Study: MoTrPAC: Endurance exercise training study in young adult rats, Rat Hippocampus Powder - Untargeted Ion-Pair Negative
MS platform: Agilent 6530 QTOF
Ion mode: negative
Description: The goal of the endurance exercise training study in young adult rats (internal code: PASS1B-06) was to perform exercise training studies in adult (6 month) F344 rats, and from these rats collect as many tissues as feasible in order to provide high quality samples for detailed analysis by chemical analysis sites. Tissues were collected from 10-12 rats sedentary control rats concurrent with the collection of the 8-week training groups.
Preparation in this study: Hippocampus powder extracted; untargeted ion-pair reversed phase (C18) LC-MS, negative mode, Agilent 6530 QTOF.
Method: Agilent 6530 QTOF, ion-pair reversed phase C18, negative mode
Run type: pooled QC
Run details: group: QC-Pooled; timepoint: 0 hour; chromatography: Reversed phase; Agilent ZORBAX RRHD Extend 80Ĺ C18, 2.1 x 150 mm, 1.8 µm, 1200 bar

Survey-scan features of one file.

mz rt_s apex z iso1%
357.312 710 1.1e3 - -
485.335 711 9.0e2 - -
339.301 715 3.6e3 - -
244.986 715 2.1e3 - -
131.945 715 1.0e3 - -
343.260 716 1.1e3 - -
180.990 716 1.1e3 - -
316.922 717 1.8e3 - -
656.832 718 1.9e3 - -
826.786 718 1.7e3 - -
741.810 718 1.6e3 - -
509.190 718 1.1e3 - -
571.854 722 1.4e3 - -
486.876 722 1.1e3 - -
808.599 722 9.0e2 - -
996.741 723 1.8e3 - -
911.763 723 1.6e3 - -
1166.697 724 1.3e3 - -
432.272 726 2.3e3 - -
1081.719 726 1.4e3 - -
1141.342 728 2.1e3 1 69
1163.324 728 1.6e3 1 65
115.921 730 1.4e3 - -
554.008 731 1.1e3 - -
472.005 731 1.1e3 - -
595.993 731 9.2e2 - -
469.030 732 1.5e3 - -
551.031 732 1.4e3 - -
387.026 732 1.3e3 - -
709.023 733 1.2e3 - -
112.986 734 1.4e3 - -
730.620 734 9.2e2 - -
751.011 734 9.1e2 - -
383.290 734 8.6e2 - -
381.009 735 1.6e3 - -
430.329 735 1.5e3 1 35
402.301 735 1.1e3 - -
669.009 735 1.0e3 - -
629.995 735 9.7e2 - -
465.988 736 1.4e3 - -
389.241 736 1.3e3 - -
984.996 736 1.2e3 - -
627.016 736 1.1e3 - -
665.962 736 1.1e3 - -
498.984 736 1.0e3 - -
299.005 736 9.8e2 - -
463.013 737 2.6e3 - -
59.015 737 2.6e3 - -
539.002 737 1.6e3 - -
547.990 737 1.4e3 - -
217.003 737 1.3e3 - -
276.992 737 1.3e3 - -
589.978 737 1.3e3 - -
119.036 737 1.2e3 - -
550.961 737 9.2e2 - -
545.016 738 2.2e3 - -
225.926 738 2.1e3 - -
583.959 738 1.2e3 - -
621.002 738 1.2e3 - -
456.996 738 8.6e2 - -
505.001 739 1.4e3 - -
587.006 739 1.4e3 - -
427.354 739 1.2e3 - -
541.973 739 1.1e3 - -
556.978 740 8.6e2 - -
507.976 741 1.7e3 - -
468.960 741 1.1e3 - -
662.992 741 1.0e3 - -
580.989 742 1.2e3 - -
671.981 742 1.0e3 - -
592.952 744 1.0e3 - -
735.791 745 9.9e2 - -
565.837 745 9.2e2 - -
911.473 747 2.1e3 1 58
933.454 747 1.2e3 - -
414.261 748 2.1e3 1 41
924.124 749 1.2e3 - -
511.021 753 8.9e2 - -
559.187 753 8.9e2 - -
879.389 754 1.4e3 2 78
820.768 754 9.4e2 - -
294.982 756 1.4e3 - -
595.023 756 9.7e2 - -
387.026 759 1.0e3 - -
569.040 759 8.8e2 - -
484.375 762 1.0e3 - -
641.035 764 1.0e3 - -
675.032 767 9.6e2 - -
474.236 768 9.0e2 - -
635.034 768 8.9e2 - -
763.026 769 9.6e2 - -
651.035 769 9.6e2 - -
445.186 770 1.4e3 - -
737.043 770 9.3e2 - -
661.040 771 1.1e3 - -
119.036 771 9.2e2 - -
659.045 772 1.5e3 - -
507.376 772 1.2e3 - -
673.045 772 1.1e3 - -
647.044 772 1.1e3 - -
